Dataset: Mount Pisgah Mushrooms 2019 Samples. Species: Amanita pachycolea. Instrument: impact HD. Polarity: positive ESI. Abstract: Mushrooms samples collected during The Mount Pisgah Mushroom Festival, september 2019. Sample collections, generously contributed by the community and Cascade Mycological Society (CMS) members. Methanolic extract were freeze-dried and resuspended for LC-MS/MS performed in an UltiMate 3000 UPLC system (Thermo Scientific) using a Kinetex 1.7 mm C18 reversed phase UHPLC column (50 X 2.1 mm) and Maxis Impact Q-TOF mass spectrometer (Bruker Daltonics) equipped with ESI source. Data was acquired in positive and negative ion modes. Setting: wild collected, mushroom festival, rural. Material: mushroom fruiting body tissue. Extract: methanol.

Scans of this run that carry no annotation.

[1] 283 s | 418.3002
83.0298:4; 95.0299:4; 110.0432:90; 111.0462:7; 156.0536:100; 157.0562:8; 372.2916:3; 418.3000:14

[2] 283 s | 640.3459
122.0334:10; 140.0455:9; 152.0471:18; 170.0598:6; 188.0717:41; 189.0748:4; 206.0835:8; 220.0193:9; 276.0492:3; 294.0615:8; 337.2637:100; 338.2672:24; 538.2906:16; 539.2936:5; 556.3013:38; 557.3049:12; 586.3126:6; 594.4083:3; 604.3239:7

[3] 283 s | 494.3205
86.0655:5; 104.0779:24; 124.9736:7; 184.0530:100; 185.0562:6; 311.2461:4; 476.3091:4; 494.3206:13

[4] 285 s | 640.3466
122.0332:9; 140.0455:10; 152.0468:9; 170.0589:6; 188.0716:32; 189.0750:3; 206.0837:8; 220.0195:10; 276.0493:3; 294.0610:8; 307.0934:3; 337.2636:100; 338.2668:23; 339.2711:3; 538.2908:16; 539.2954:6; 556.3010:37; 557.3041:11; 586.3135:5; 604.3238:3

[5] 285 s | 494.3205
86.0656:6; 104.0777:21; 124.9736:6; 136.0367:9; 184.0531:100; 185.0562:5; 311.2452:5; 379.0365:3; 473.1936:4; 476.3092:3; 494.3203:12

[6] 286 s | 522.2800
81.0379:4; 88.0084:8; 95.0558:5; 98.9546:12; 106.0207:4; 109.0736:5; 123.0903:4; 154.9875:15; 172.9994:15; 184.0527:36; 185.0556:5; 245.2109:4; 263.2222:11; 337.2633:100; 338.2673:22; 339.2703:3; 350.2593:13

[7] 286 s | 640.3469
122.0332:10; 140.0462:11; 152.0479:6; 170.0593:8; 186.0541:3; 188.0714:36; 189.0751:5; 204.0685:3; 206.0846:8; 220.0191:8; 227.1202:5; 276.0496:3; 294.0609:6; 307.0942:13; 337.2641:100; 338.2665:28; 339.2739:5; 473.1926:4; 538.2920:16; 539.2957:4; 556.3016:32; 557.3057:10; 586.3090:4

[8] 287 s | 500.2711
70.0316:9; 95.0556:4; 102.0079:16; 120.9389:12; 148.0186:100; 149.0223:8; 150.0154:5; 150.0326:4; 163.9857:10; 174.0364:17; 237.0740:60; 238.0770:7; 239.0708:3; 337.2637:24; 338.2672:6; 350.2590:8; 378.2921:27; 379.2938:7; 457.2275:10

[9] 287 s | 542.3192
86.0650:8; 95.0556:3; 104.0783:4; 146.9576:100; 164.9695:4; 240.0830:4; 337.2635:67; 338.2667:16; 359.2465:8; 483.2437:65; 484.2470:17; 542.3187:23

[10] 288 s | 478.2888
81.0385:7; 95.0552:10; 104.0777:18; 109.0726:7; 124.9737:6; 135.0915:4; 137.1090:3; 161.1108:4; 175.1273:3; 184.0526:75; 263.2217:5; 299.2453:3; 306.2672:7; 335.2478:9; 337.2630:100; 338.2655:26; 464.3054:3

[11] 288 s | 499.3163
70.0316:7; 102.0079:14; 128.0270:4; 148.0186:100; 149.0213:5; 150.0158:5; 174.0367:21; 184.0537:6; 237.0743:46; 238.0753:4; 313.2606:8; 317.1977:3; 332.2834:4; 337.2656:5; 350.2607:7; 378.2912:46; 379.2967:15; 410.2616:3; 457.2271:8; 499.3152:13

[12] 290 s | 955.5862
216.0454:5; 263.2230:4; 306.2670:6; 337.2640:85; 338.2672:18; 417.2343:5; 460.2777:25; 461.2809:6; 478.2887:100; 479.2918:25; 480.2953:4; 520.3373:8

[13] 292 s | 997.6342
104.0781:13; 184.0529:18; 502.3257:4; 520.3375:100; 521.3404:31; 522.3433:6; 542.3214:4

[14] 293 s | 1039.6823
104.0783:17; 184.0531:25; 502.3262:6; 520.3376:100; 521.3412:27; 522.3446:5; 542.3182:4; 1039.6804:9

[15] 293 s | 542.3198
86.0652:4; 104.0782:33; 146.9579:22; 337.2636:14; 483.2447:100; 484.2489:27; 485.2509:5; 542.3204:12

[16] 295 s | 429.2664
93.0385:1; 98.9536:1; 107.0597:1; 121.0752:1; 123.0261:3; 124.0077:2; 151.0242:25; 152.0079:18; 153.0095:1; 154.9175:1; 169.0360:27; 170.0206:1; 170.0404:2; 184.0542:1; 261.2039:1; 282.2041:2; 311.2472:1; 334.1956:1; 335.1735:2; 335.2465:2; 360.2123:3; 362.2591:3; 363.2598:1; 384.2412:2; 412.2389:6; 413.2372:2; 426.3307:1; 429.2663:100

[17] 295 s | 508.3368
86.0653:5; 104.0783:23; 124.9733:5; 184.0529:100; 185.0567:6; 325.2630:4; 337.2640:3; 490.3264:5; 508.3374:15

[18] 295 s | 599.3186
98.9549:3; 121.0736:3; 154.9869:13; 172.9990:4; 261.0219:4; 265.2385:4; 339.2795:100; 340.2830:24

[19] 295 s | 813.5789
104.0787:18; 129.0382:9; 130.0217:13; 131.0273:8; 135.0912:13; 146.9574:25; 147.0531:12; 184.0524:91; 216.0616:16; 218.0856:15; 230.0801:10; 261.2064:9; 339.2801:100; 340.2844:8; 365.0967:8; 407.2848:9; 429.2739:9; 437.2000:9; 459.2442:26; 460.2469:8; 483.2484:17; 484.2438:9; 495.3103:11; 518.3185:64; 519.3195:31; 520.3303:14; 524.2699:8; 542.3163:25

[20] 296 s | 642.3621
122.0337:7; 140.0454:7; 152.0471:17; 170.0596:5; 188.0715:34; 206.0835:8; 220.0192:9; 230.0788:3; 294.0610:6; 307.0936:9; 339.2793:100; 340.2829:24; 540.3055:14; 541.3111:5; 558.3174:38; 559.3201:11; 588.3280:6; 606.3393:9

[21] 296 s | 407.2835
79.0205:4; 83.0292:4; 84.0131:26; 91.0247:4; 93.0391:7; 95.0570:8; 102.0267:4; 107.0584:4; 109.0721:4; 121.0743:8; 129.0396:25; 130.0240:100; 131.0259:5; 133.0415:3; 133.0765:5; 135.0930:5; 147.0523:24; 147.0922:4; 154.9862:6; 159.0940:5; 161.1084:4; 193.0782:3; 243.1927:3; 311.2545:5; 389.3165:3

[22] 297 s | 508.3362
72.0121:4; 91.0225:4; 95.0563:5; 104.0794:14; 105.0059:3; 123.0169:3; 124.9731:5; 132.0021:3; 180.0447:4; 184.0529:100; 185.0567:8; 238.1046:4; 256.1180:3; 285.1263:3; 319.2118:6; 325.2594:6; 337.2638:14; 339.2766:4; 340.2913:4; 349.2689:4; 353.1911:4; 431.2401:4; 467.2038:4; 469.3334:4; 490.3213:6; 505.3697:3; 506.3146:4; 506.3526:5

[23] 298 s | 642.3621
122.0333:10; 127.0067:3; 140.0458:10; 152.0471:12; 170.0597:6; 186.0854:11; 188.0716:34; 206.0838:7; 220.0194:9; 230.0790:23; 294.0612:8; 339.2795:100; 340.2827:24; 341.2864:3; 540.3065:14; 541.3096:5; 558.3168:30; 559.3199:10; 588.3281:4; 606.3387:4

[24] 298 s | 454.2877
154.9868:3; 239.2206:4; 282.2654:16; 283.2699:3; 313.2624:100; 314.2651:20

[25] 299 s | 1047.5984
88.0082:6; 106.0211:11; 154.9874:10; 260.0389:5; 265.2387:9; 339.2796:100; 340.2832:21; 341.2859:3; 352.2764:8; 419.2494:28; 420.2522:6; 506.2850:24; 507.2890:6; 524.2954:51; 525.2988:15

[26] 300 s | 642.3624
122.0335:7; 140.0460:9; 152.0469:5; 170.0597:4; 186.0856:4; 188.0717:27; 206.0840:5; 209.1102:4; 220.0198:8; 227.1222:24; 228.1253:3; 230.0791:7; 276.0495:4; 289.0811:5; 294.0616:7; 307.0932:40; 308.0973:5; 339.2793:100; 340.2830:22; 341.2850:3; 540.3058:15; 541.3095:5; 558.3171:34; 559.3207:11; 588.3280:4; 625.3616:4

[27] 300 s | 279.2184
67.0193:6; 79.0219:8; 81.0384:20; 88.0077:3; 91.0227:4; 93.0402:4; 95.0557:17; 105.0414:5; 107.0587:4; 109.0730:13; 118.8933:14; 121.0740:3; 123.0918:5; 135.0928:5; 136.9059:100; 137.0709:3; 145.0747:3; 154.9183:54; 172.9314:38; 174.9240:3; 190.9422:18; 192.9370:18; 210.9499:25; 228.9614:18

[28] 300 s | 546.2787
104.0775:19; 120.9383:9; 124.9737:5; 176.9705:8; 184.0524:72; 185.0558:4; 189.9659:5; 194.9839:16; 207.9793:29; 265.2382:4; 339.2799:67; 340.2832:17; 341.2854:3; 379.2758:6; 441.2313:27; 442.2333:8; 445.3391:5; 457.1981:3; 459.2436:100; 460.2470:27; 461.2486:5; 475.2065:21; 476.2121:4; 484.2477:4; 504.4099:5; 528.3471:5; 546.2787:26

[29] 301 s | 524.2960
88.0083:7; 98.9546:8; 106.0209:4; 135.0918:3; 154.9871:15; 172.9995:9; 184.0526:81; 185.0560:6; 247.2265:3; 265.2382:7; 339.2795:100; 340.2831:25; 352.2752:12

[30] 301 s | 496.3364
86.0647:5; 104.0778:24; 124.9733:6; 148.0190:10; 184.0528:100; 185.0566:7; 237.0757:4; 313.2613:4; 478.3275:4; 493.3745:4; 496.3362:13

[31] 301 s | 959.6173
184.0531:27; 339.2794:100; 340.2823:22; 480.3052:9; 522.3517:21; 523.3575:5; 544.3350:4

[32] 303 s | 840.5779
146.9577:18; 339.2794:9; 485.2602:51; 486.2638:13; 544.3354:100; 545.3386:29; 546.3412:5

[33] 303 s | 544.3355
86.0650:7; 95.0552:3; 135.0913:4; 146.9577:100; 339.2793:77; 340.2830:19; 361.2614:4; 483.2425:5; 485.2596:59; 486.2641:15; 487.2655:4; 544.3354:22

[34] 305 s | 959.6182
216.0457:4; 308.2840:6; 339.2798:89; 340.2831:20; 419.2500:8; 462.2938:27; 463.2974:7; 480.3048:100; 481.3085:26; 482.3104:4; 522.3529:3

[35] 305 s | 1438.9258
339.2805:7; 462.2931:8; 480.3049:100; 481.3085:24; 482.3113:4; 522.3529:27; 523.3566:9; 959.6163:6

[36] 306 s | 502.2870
120.9388:9; 145.9742:4; 176.9710:4; 184.0533:6; 194.9839:15; 236.1339:33; 237.1360:18; 238.1375:5; 339.2788:36; 340.2847:9; 379.2737:4; 441.2313:13; 442.2362:4; 445.2679:5; 459.2440:100; 460.2474:24; 461.2505:5; 481.3694:8; 482.3673:3; 499.3784:47; 500.3827:15; 502.2891:7

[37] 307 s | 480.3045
154.9870:6; 184.0523:5; 265.2403:4; 308.2827:13; 309.2855:3; 339.2794:100; 340.2823:24; 362.2277:4

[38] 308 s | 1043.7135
104.0782:14; 184.0531:24; 504.3414:5; 522.3530:100; 523.3564:29; 524.3582:5; 544.3358:3; 1043.7106:11

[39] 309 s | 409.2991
81.0381:5; 83.0284:5; 84.0128:21; 95.0557:4; 101.0420:4; 129.0399:19; 130.0239:100; 131.0274:6; 147.0521:23; 263.2218:3

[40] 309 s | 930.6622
104.0788:23; 184.0533:38; 339.2815:8; 485.2619:8; 504.3448:6; 522.3540:100; 523.3555:33; 524.3601:5; 533.2823:4; 544.3381:11; 545.3376:3; 629.3536:10

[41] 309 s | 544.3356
86.0646:6; 104.0780:38; 146.9577:22; 339.2798:18; 340.2827:5; 483.2401:3; 485.2595:100; 486.2635:24; 487.2666:4; 544.3331:19

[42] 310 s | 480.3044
83.0544:3; 97.0705:3; 121.0738:4; 154.9855:4; 172.9988:4; 265.2392:5; 308.2831:17; 309.2867:3; 337.2615:6; 339.2793:100; 340.2825:21; 341.2877:3

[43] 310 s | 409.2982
83.0279:7; 84.0135:23; 95.0552:20; 101.0402:9; 102.0277:14; 105.0392:9; 109.0732:9; 119.0588:6; 121.0729:7; 123.0889:14; 129.0395:25; 130.0245:100; 131.0279:7; 133.0726:6; 145.0789:8; 147.0534:24; 157.0786:8; 159.0945:6; 163.1269:8; 175.1254:6; 183.0969:6; 197.1134:9; 211.1287:9; 313.2673:14; 319.1836:8; 337.1927:9; 392.2927:9; 407.2484:6

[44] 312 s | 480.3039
81.0377:4; 95.0552:6; 97.0707:4; 107.0581:3; 111.0896:3; 121.0747:7; 123.0912:4; 135.0913:4; 140.9693:5; 149.1077:4; 154.9866:4; 184.0535:3; 196.9997:10; 216.0474:3; 217.0798:6; 247.2275:3; 308.2833:13; 325.2028:8; 337.2636:14; 339.2786:100; 340.2833:27; 341.2870:4; 355.1074:4; 365.2147:5; 435.2949:9; 463.2899:28; 464.2953:8

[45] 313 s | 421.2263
141.0645:4; 146.9576:50; 203.0254:12; 221.0375:33; 321.1327:70; 322.1360:10; 421.2257:100

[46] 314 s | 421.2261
105.0411:3; 141.0648:6; 146.9576:53; 156.0533:3; 203.0250:12; 221.0374:35; 222.0408:4; 319.1826:2; 321.1321:79; 322.1377:10; 421.2247:100

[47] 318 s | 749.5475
162.0005:19; 179.0266:68; 184.0517:19; 233.0410:29; 235.2284:10; 259.0269:27; 267.2532:18; 291.2569:13; 308.0786:15; 331.2532:19; 339.2783:22; 349.2640:95; 350.2693:13; 363.2815:11; 381.2424:13; 381.2928:100; 382.2962:18; 383.2002:19; 386.2571:23; 424.2809:21; 509.3011:25; 510.3002:10; 527.3102:21; 541.3196:13; 601.3479:20; 619.3642:30; 659.5134:17; 673.3749:36

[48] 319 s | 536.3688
104.0780:25; 124.9734:5; 184.0528:100; 185.0568:6; 518.3574:6; 536.3686:17

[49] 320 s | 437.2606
79.0219:4; 81.0363:3; 95.0554:14; 97.0715:12; 98.9548:30; 107.0573:9; 109.0725:9; 111.0523:3; 121.0741:19; 123.0898:4; 135.0907:14; 149.1080:8; 151.1268:4; 154.9874:47; 167.1215:3; 173.0001:10; 245.2099:4; 247.2234:6; 263.2213:4; 265.2370:14; 337.2640:13; 338.2678:3; 339.2787:100; 340.2835:20

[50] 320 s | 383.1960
81.0357:2; 95.0564:2; 105.0396:2; 121.0739:3; 145.0828:3; 197.1200:3; 207.0444:2; 213.0436:2; 239.1632:2; 253.0542:3; 267.1057:9; 281.1231:9; 282.1240:2; 327.1313:16; 328.1358:3; 342.1997:3; 381.2326:3; 381.3044:3; 383.1971:100

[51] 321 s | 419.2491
81.0365:10; 83.0538:7; 93.0406:5; 95.0560:13; 97.0732:4; 98.9548:36; 107.0575:7; 109.0735:15; 111.0517:4; 121.0747:11; 135.0917:13; 149.1093:7; 154.9873:100; 155.9907:6; 163.1257:4; 247.2261:9; 265.2394:7; 266.2418:4; 354.2700:4; 416.2953:5
